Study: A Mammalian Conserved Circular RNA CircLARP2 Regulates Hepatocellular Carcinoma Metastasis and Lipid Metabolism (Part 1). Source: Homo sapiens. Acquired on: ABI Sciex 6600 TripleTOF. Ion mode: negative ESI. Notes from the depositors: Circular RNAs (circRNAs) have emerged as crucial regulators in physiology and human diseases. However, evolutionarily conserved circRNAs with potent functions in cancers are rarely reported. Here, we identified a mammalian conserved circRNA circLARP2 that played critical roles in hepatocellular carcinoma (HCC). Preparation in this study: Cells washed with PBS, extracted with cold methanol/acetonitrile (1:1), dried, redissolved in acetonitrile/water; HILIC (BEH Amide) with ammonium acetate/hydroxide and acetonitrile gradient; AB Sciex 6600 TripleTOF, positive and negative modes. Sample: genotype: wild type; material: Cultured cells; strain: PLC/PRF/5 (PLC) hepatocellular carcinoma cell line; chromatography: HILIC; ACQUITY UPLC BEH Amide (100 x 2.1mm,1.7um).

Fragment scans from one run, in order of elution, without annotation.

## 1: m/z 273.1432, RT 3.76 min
- 68.0518 / 100
- 96.9245 / 100
- 116.9259 / 100
- 128.0706 / 100
- 114.0269 / 50
- 115.0148 / 50
- 115.0525 / 50
- 130.0853 / 50
- 157.0261 / 50
- 180.0954 / 50
- 181.0622 / 50
- 252.9604 / 50

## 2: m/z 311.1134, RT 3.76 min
- 311.1151 / 100
- 159.0486 / 67
- 177.0610 / 67
- 92.9231 / 33
- 162.9442 / 33
- 177.0330 / 33
- 293.1026 / 33

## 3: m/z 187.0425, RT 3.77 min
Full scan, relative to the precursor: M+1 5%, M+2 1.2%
- 115.0193 / 100
- 42.9999 / 17
- 187.0419 / 10
- 71.0136 / 4
- 114.0253 / 1

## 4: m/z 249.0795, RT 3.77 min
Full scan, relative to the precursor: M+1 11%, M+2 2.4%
- 115.0193 / 100
- 89.0259 / 40
- 249.0800 / 24
- 159.0503 / 13
- 43.0017 / 6
- 71.0125 / 3
- 114.0298 / 3
- 177.0609 / 3
- 43.0192 / 2
- 99.0231 / 2
- 61.0109 / 1
- 99.9257 / 1
- 114.0193 / 1
- 115.9812 / 1
- 129.0408 / 1
- 155.9485 / 1
- 157.0313 / 1
- 158.0454 / 1
- 171.0493 / 1
- 187.0419 / 1

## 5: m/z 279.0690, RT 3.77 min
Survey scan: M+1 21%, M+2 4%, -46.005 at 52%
- 172.0155 / 100
- 172.0321 / 60
- 207.0456 / 60
- 101.0045 / 40
- 115.0163 / 40
- 119.0489 / 40
- 43.0017 / 20
- 71.0136 / 20
- 143.0473 / 20
- 144.8647 / 20
- 146.8638 / 20
- 148.8851 / 20
- 163.0320 / 20

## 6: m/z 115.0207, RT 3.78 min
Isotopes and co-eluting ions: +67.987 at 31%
- 41.0048 / 100
- 89.0285 / 100
- 42.9962 / 50
- 97.9286 / 50

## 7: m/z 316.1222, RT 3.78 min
- 89.0246 / 100
- 116.9274 / 50
- 252.9536 / 50
- 94.9207 / 25
- 115.0178 / 25
- 172.9585 / 25
- 174.9898 / 25
- 194.8999 / 25
- 226.0835 / 25
- 270.1446 / 25

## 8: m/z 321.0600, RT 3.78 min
- 61.9894 / 100
- 74.0205 / 50
- 89.0232 / 50
- 123.0606 / 50

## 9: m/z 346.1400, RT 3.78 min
- 92.9298 / 100
- 121.9409 / 100
- 141.0644 / 100
- 185.0544 / 100
- 187.0477 / 100
- 217.0795 / 100
- 249.9634 / 100

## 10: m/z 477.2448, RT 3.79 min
- 74.0072 / 100
- 151.9855 / 100
- 312.2337 / 67
- 324.2602 / 67
- 186.0420 / 33
- 187.0284 / 33
- 358.2270 / 33

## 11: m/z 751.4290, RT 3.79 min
- 437.2584 / 100
- 524.2960 / 100
- 659.4457 / 100
- 152.9919 / 50
- 658.3528 / 50
- 659.4096 / 50
- 680.3348 / 50
- 692.3242 / 50
- 692.3464 / 50
- 717.4412 / 50

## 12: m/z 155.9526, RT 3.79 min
- 61.9862 / 100
- 59.0212 / 50

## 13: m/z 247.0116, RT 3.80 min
- 89.0247 / 100
- 184.9725 / 43
- 187.0460 / 28
- 115.0210 / 19
- 140.9845 / 19
- 46.9935 / 15
- 142.9702 / 15
- 43.0193 / 10
- 99.0555 / 10
- 143.0441 / 10
- 155.0446 / 10
- 157.0298 / 10
- 157.0421 / 10
- 186.9845 / 10
- 41.0022 / 5
- 41.9951 / 5
- 47.0003 / 5
- 59.0115 / 5
- 70.0308 / 5
- 71.0114 / 5
- 74.0218 / 5
- 87.0052 / 5

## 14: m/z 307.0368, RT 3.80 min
- 214.9898 / 100
- 89.0247 / 88
- 217.0033 / 49
- 142.9987 / 30
- 249.0782 / 19
- 61.9895 / 14
- 94.9222 / 14
- 128.9867 / 14
- 180.0673 / 14
- 200.9690 / 14
- 92.9272 / 9
- 155.0446 / 9
- 156.8942 / 9
- 235.0079 / 9
- 99.0569 / 5
- 107.0505 / 5
- 113.0717 / 5
- 126.8730 / 5
- 144.9782 / 5
- 144.9867 / 5
- 155.0516 / 5
- 175.0495 / 5

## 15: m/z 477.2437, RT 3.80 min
- 358.2409 / 100
- 74.0061 / 60
- 151.9858 / 60
- 280.2636 / 60
- 312.2366 / 60
- 324.2455 / 60
- 89.0234 / 40
- 120.0108 / 40
- 187.0364 / 40
- 214.9836 / 40
- 216.9970 / 40
- 252.9763 / 40
- 324.2556 / 40
- 94.9222 / 20
- 171.8831 / 20
- 201.0288 / 20
- 212.9693 / 20
- 241.9078 / 20
- 307.0246 / 20
- 358.2648 / 20
- 359.2362 / 20
- 388.1179 / 20

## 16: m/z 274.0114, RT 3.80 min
- 61.9873 / 100
- 143.0458 / 35
- 143.1164 / 35
- 155.0464 / 35
- 130.0886 / 23
- 143.0559 / 23
- 74.0218 / 12
- 111.0532 / 12
- 114.0225 / 12
- 115.0225 / 12
- 155.0604 / 12
- 156.0295 / 12
- 189.0152 / 12
- 189.0326 / 12

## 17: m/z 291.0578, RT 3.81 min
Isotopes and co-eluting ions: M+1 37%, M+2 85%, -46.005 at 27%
- 201.0268 / 100
- 199.0117 / 75
- 89.0274 / 50
- 201.0128 / 50
- 254.9603 / 50
- 43.0009 / 25
- 111.0562 / 25
- 113.0030 / 25
- 115.0164 / 25
- 127.0202 / 25
- 129.0043 / 25
- 176.9827 / 25
- 184.9820 / 25
- 198.9958 / 25
- 219.0136 / 25

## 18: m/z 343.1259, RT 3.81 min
- 199.0157 / 100
- 201.0168 / 100
- 59.0126 / 50
- 155.0446 / 50
- 324.9924 / 50

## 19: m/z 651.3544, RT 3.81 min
- 623.3130 / 100
- 187.0998 / 33
- 189.0364 / 33
- 241.0038 / 33
- 315.0312 / 33

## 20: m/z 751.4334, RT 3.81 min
- 651.3422 / 100
- 692.3511 / 100
- 659.4395 / 80
- 255.2341 / 60
- 717.4348 / 60
- 254.1376 / 40
- 588.3814 / 40
- 692.3734 / 40
- 650.4101 / 20
- 658.3899 / 20
- 659.3926 / 20
- 693.3535 / 20
- 716.0541 / 20
- 717.4536 / 20

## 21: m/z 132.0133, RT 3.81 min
- 42.0032 / 100

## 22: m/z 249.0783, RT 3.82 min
- 115.0208 / 100
- 89.0272 / 32
- 249.0822 / 20
- 159.0503 / 11
- 177.0590 / 6
- 42.9990 / 6
- 143.0439 / 5
- 155.0496 / 5
- 111.0560 / 3
- 43.0165 / 2
- 70.0319 / 2
- 71.0172 / 2
- 74.0241 / 2
- 99.0273 / 2
- 99.0595 / 2
- 114.0283 / 2
- 141.0327 / 2
- 171.0493 / 2
- 187.0438 / 2
- 231.0714 / 2

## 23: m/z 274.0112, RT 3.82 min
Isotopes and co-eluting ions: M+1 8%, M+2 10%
- 61.9883 / 100
- 155.0444 / 46
- 143.0456 / 30
- 111.0590 / 19
- 74.0277 / 8
- 99.0553 / 5
- 70.0260 / 4
- 114.0223 / 4
- 189.0322 / 4
- 70.0319 / 3
- 189.0419 / 2
- 41.9996 / 1
- 43.0165 / 1
- 84.0450 / 1
- 93.0409 / 1
- 96.0287 / 1
- 109.0440 / 1
- 115.0162 / 1
- 129.0424 / 1
- 156.0275 / 1
- 186.0535 / 1
- 214.0407 / 1

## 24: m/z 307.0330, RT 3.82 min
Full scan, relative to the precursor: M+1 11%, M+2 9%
- 155.0479 / 100
- 214.9915 / 43
- 217.0070 / 41
- 94.9248 / 33
- 143.0456 / 33
- 143.0036 / 26
- 200.9706 / 26
- 89.0259 / 20
- 111.0545 / 20
- 189.0342 / 20
- 61.9883 / 13
- 74.0277 / 13
- 92.9284 / 13
- 115.0208 / 13
- 128.9833 / 13
- 212.9833 / 13
- 249.0755 / 13
- 43.0183 / 7
- 105.9670 / 7
- 114.0223 / 7
- 144.9847 / 7
- 190.9283 / 7

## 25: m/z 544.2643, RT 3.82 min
- 152.9988 / 100
- 457.2411 / 73
- 274.0152 / 55
- 544.2565 / 55
- 214.9874 / 37
- 280.0161 / 37
- 61.9850 / 18
- 94.9180 / 18
- 144.9780 / 18
- 171.0089 / 18
- 200.9647 / 18
- 262.0058 / 18
- 273.9943 / 18
- 355.1221 / 18
- 484.0610 / 18

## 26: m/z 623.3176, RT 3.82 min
- 623.3120 / 100
- 152.9936 / 17
- 307.2556 / 10
- 315.0456 / 10
- 241.0056 / 3
- 348.2027 / 3
- 434.0703 / 3
- 457.2171 / 3
- 544.2434 / 3
- 593.2713 / 3

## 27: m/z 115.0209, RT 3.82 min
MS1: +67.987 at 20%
- 42.9999 / 100

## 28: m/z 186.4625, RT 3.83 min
- 115.0192 / 100
- 42.9990 / 14
- 114.0223 / 9
- 71.0184 / 3
- 42.0051 / 1

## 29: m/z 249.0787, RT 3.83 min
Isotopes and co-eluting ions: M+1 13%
- 115.0208 / 100
- 89.0259 / 33
- 249.0755 / 28
- 42.9990 / 9
- 159.0521 / 7
- 155.0514 / 5
- 99.0245 / 4
- 111.0531 / 4
- 111.0634 / 4
- 74.0229 / 3
- 143.0506 / 3
- 171.0511 / 3
- 177.0572 / 3
- 99.0581 / 2
- 114.0223 / 2
- 114.0313 / 2
- 171.0401 / 2
- 187.0399 / 2
- 231.0650 / 2
- 43.0220 / 1
- 59.0136 / 1
- 70.0331 / 1

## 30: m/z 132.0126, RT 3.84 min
- 42.0370 / 100

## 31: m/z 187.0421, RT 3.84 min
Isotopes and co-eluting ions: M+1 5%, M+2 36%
- 115.0209 / 100
- 42.9990 / 13
- 187.0401 / 11
- 71.0137 / 3

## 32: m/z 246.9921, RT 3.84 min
- 74.0254 / 100
- 143.0491 / 65
- 155.0498 / 48
- 111.0532 / 33
- 99.0610 / 19
- 70.0331 / 17
- 89.0260 / 13
- 109.0426 / 10
- 115.0224 / 10
- 157.0279 / 8
- 184.9743 / 8
- 187.0420 / 8
- 189.0324 / 8
- 40.0210 / 5
- 41.9996 / 5
- 93.0478 / 5
- 116.0206 / 5
- 140.9844 / 5
- 43.0147 / 3
- 46.9983 / 3
- 84.0283 / 3
- 85.0399 / 3

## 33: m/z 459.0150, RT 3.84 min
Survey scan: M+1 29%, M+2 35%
- 155.0445 / 100
- 189.0344 / 74
- 246.9934 / 45
- 143.0440 / 31
- 111.0576 / 9
- 401.0515 / 9
- 74.0229 / 7
- 99.0582 / 5
- 187.0401 / 5
- 211.0153 / 5
- 401.0684 / 5
- 90.9373 / 2
- 109.0367 / 2
- 156.0417 / 2
- 167.0213 / 2
- 190.0384 / 2
- 246.2233 / 2
- 247.0508 / 2
- 248.0722 / 2
- 367.0708 / 2
- 369.1278 / 2

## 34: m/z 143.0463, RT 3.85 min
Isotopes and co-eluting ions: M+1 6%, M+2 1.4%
- 41.9996 / 100
- 74.0350 / 100

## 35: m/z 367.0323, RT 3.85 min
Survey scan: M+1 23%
- 111.0191 / 100
- 155.0060 / 41
- 155.0463 / 10
- 125.8699 / 5
- 155.0585 / 5
- 42.0005 / 2
- 61.9862 / 2
- 94.9235 / 2
- 165.0171 / 2

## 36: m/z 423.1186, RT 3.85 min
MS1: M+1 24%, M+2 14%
- 189.0344 / 100
- 155.0463 / 89
- 143.0508 / 37
- 74.0278 / 7
- 111.0591 / 7
- 156.0504 / 7
- 211.0072 / 7
- 211.0235 / 7
- 302.0687 / 3

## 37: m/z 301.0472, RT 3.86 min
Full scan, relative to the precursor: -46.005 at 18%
- 155.0461 / 100
- 89.0259 / 39
- 99.0539 / 31
- 111.0560 / 31
- 143.0473 / 31
- 189.0323 / 15
- 70.0260 / 8
- 99.0623 / 8
- 131.0904 / 8
- 214.1517 / 8

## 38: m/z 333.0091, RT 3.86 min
- 111.0175 / 100
- 155.0129 / 27
- 155.0479 / 27
- 143.0473 / 18
- 248.0919 / 18
- 176.9880 / 9
- 248.0720 / 9

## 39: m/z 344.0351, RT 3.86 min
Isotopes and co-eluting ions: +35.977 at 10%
- 116.0720 / 100
- 155.0426 / 100
- 155.0531 / 100
- 189.0381 / 100
- 211.0193 / 100
- 259.0688 / 100
- 58.0289 / 50
- 89.0193 / 50
- 111.0131 / 50
- 115.0163 / 50
- 129.1031 / 50
- 143.0405 / 50
- 165.0278 / 50
- 228.1672 / 50
- 314.1808 / 50

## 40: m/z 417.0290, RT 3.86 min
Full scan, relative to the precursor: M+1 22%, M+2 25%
- 155.0444 / 100
- 189.0284 / 71
- 143.0490 / 49
- 111.0531 / 16
- 74.0241 / 11
- 99.0553 / 5
- 203.0577 / 5

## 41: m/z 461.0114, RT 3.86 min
- 189.0323 / 100
- 249.0778 / 54
- 155.0496 / 31
- 248.9891 / 24
- 115.0223 / 12
- 246.9932 / 12
- 143.0456 / 6
- 190.0363 / 6
- 211.0111 / 6
- 250.0878 / 6
- 367.0436 / 6
- 401.0399 / 6
- 417.1966 / 6

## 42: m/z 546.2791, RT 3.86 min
- 153.0006 / 100
- 248.9891 / 100
- 459.2445 / 100
- 249.0689 / 75
- 546.2745 / 75
- 189.0323 / 50
- 61.9906 / 25
- 189.0400 / 25
- 191.0215 / 25
- 262.0059 / 25
- 273.9966 / 25
- 356.1397 / 25
- 460.2357 / 25
- 511.2194 / 25

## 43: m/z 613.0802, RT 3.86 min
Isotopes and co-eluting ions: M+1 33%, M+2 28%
- 401.0428 / 100
- 189.0342 / 27
- 155.0479 / 20
- 546.2679 / 13
- 152.9937 / 7
- 155.0007 / 7
- 249.0712 / 7
- 377.0361 / 7
- 402.0254 / 7
- 423.0113 / 7
- 459.2415 / 7

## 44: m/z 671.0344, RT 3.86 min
- 619.2808 / 100
- 401.0568 / 75
- 189.0342 / 41
- 303.2247 / 41
- 153.0006 / 28
- 246.9844 / 28
- 480.9868 / 28
- 152.9902 / 14
- 241.0057 / 14
- 315.0482 / 14
- 442.9475 / 14
- 458.9976 / 14
- 459.0157 / 14
- 620.2847 / 14
- 635.0345 / 14

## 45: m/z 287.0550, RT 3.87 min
- 155.0461 / 100
- 115.0163 / 67
- 279.0671 / 67
- 61.9850 / 33
- 74.0205 / 33
- 80.9123 / 33
- 89.0232 / 33
- 97.0393 / 33
- 111.0501 / 33
- 114.9138 / 33
- 132.0106 / 33
- 143.0389 / 33
- 172.0431 / 33
- 241.0558 / 33

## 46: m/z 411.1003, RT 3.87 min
- 155.0514 / 100
- 111.0175 / 33
- 127.9593 / 33
- 189.0342 / 33
- 199.0689 / 33

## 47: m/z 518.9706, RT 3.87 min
- 246.9910 / 100
- 152.9937 / 40
- 248.9825 / 40
- 409.2333 / 40
- 189.0265 / 20
- 324.9615 / 20
- 401.0456 / 20
- 407.0276 / 20
- 409.2162 / 20

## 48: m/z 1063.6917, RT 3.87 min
- 1063.6871 / 100
- 401.0540 / 6
- 269.2332 / 3
- 1003.9349 / 3

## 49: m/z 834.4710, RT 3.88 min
- 834.4685 / 100
- 623.3259 / 43
- 747.5051 / 16
- 747.4781 / 12
- 775.3900 / 12
- 609.3135 / 8
- 281.2425 / 4
- 311.1595 / 4
- 352.1573 / 4
- 604.2393 / 4
- 623.2347 / 4
- 624.3192 / 4
- 763.3585 / 4
- 763.4167 / 4
- 775.3508 / 4

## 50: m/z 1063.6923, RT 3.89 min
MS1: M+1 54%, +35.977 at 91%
- 1063.6777 / 100
- 834.4847 / 14
- 834.5334 / 6
- 246.9865 / 4
- 747.4974 / 4
- 835.4836 / 4
- 747.5166 / 2
- 775.3508 / 2
- 834.4117 / 2
- 834.5497 / 2
- 1003.8501 / 2
- 1003.9525 / 2
- 1060.3030 / 2

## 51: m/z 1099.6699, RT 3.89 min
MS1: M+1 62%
- 1063.6960 / 100
- 1063.7281 / 38
- 834.4604 / 16
- 1064.6815 / 16
- 1063.5999 / 11
- 1039.7274 / 5
- 1039.8044 / 5
- 1039.9630 / 5
- 1061.6486 / 5

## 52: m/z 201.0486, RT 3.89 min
- 115.0208 / 100
- 89.0232 / 51
- 42.9990 / 8
- 43.0202 / 5
- 44.9981 / 4
- 41.9996 / 2
- 59.0125 / 2
- 71.0113 / 1
- 127.0216 / 1
- 165.8320 / 1
- 201.0503 / 1

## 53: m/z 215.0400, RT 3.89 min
- 99.0301 / 100
- 115.0177 / 80
- 89.0206 / 60
- 99.0217 / 60
- 126.9266 / 40
- 42.9999 / 20
- 43.0229 / 20
- 69.9531 / 20
- 71.0101 / 20
- 71.0172 / 20
- 78.9201 / 20
- 111.0160 / 20
- 142.9263 / 20

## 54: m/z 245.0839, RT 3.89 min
- 115.0192 / 100
- 71.0125 / 11
- 156.9485 / 11
- 42.9980 / 5
- 61.9839 / 5
- 61.9905 / 5
- 84.9323 / 5
- 89.0272 / 5
- 99.0245 / 5
- 100.9226 / 5
- 129.0998 / 5

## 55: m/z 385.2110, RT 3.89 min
- 59.0146 / 100
- 92.9325 / 100
- 228.1799 / 100
- 299.2178 / 100
- 126.0527 / 50
- 129.0615 / 50
- 130.0900 / 50
- 155.0496 / 50

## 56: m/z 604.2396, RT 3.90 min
- 546.2875 / 100
- 463.2762 / 75
- 210.9539 / 50
- 546.2613 / 50
- 152.9901 / 25
- 297.9819 / 25
- 544.2369 / 25
- 550.3016 / 25

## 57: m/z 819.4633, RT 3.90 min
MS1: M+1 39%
- 789.4567 / 100
- 619.2841 / 87
- 303.2319 / 48
- 315.0431 / 19
- 620.2881 / 19
- 816.8690 / 19
- 152.9919 / 10
- 315.0556 / 10
- 544.2499 / 10
- 546.2645 / 10
- 790.4362 / 10
- 790.4756 / 10
- 816.8850 / 10

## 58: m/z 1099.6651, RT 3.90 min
- 819.4694 / 100
- 819.4332 / 79
- 1099.6487 / 74
- 820.4310 / 21
- 1063.6777 / 21
- 619.2806 / 14
- 789.4370 / 14
- 820.4672 / 14
- 592.3099 / 7
- 619.3191 / 7
- 816.8569 / 7
- 1064.6862 / 7

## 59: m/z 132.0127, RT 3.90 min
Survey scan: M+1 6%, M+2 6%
- 42.0333 / 100

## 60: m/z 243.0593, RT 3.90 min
- 153.0285 / 100
- 41.9987 / 60
- 110.0235 / 60
- 89.0233 / 40
- 61.9873 / 20
- 111.0146 / 20

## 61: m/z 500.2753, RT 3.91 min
- 456.2775 / 100
- 470.2496 / 67
- 500.2706 / 67
- 130.0869 / 33
- 200.1012 / 33
- 201.8342 / 33
- 313.1830 / 33
- 470.2770 / 33

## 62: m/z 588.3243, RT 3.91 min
- 437.2645 / 100
- 153.0007 / 34
- 524.2931 / 10
- 78.9626 / 8
- 456.2475 / 6
- 544.3062 / 6
- 500.2611 / 4
- 500.2831 / 4
- 524.3092 / 4
- 171.0035 / 2
- 283.2588 / 2
- 419.2601 / 2
- 436.2484 / 2
- 438.2641 / 2
- 438.2817 / 2

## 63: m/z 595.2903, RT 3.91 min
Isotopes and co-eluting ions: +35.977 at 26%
- 437.2586 / 100
- 152.9920 / 50
- 279.2386 / 50
- 315.0483 / 50
- 241.0080 / 25
- 315.0334 / 25
- 438.2700 / 25
- 456.2355 / 25
- 588.3263 / 25
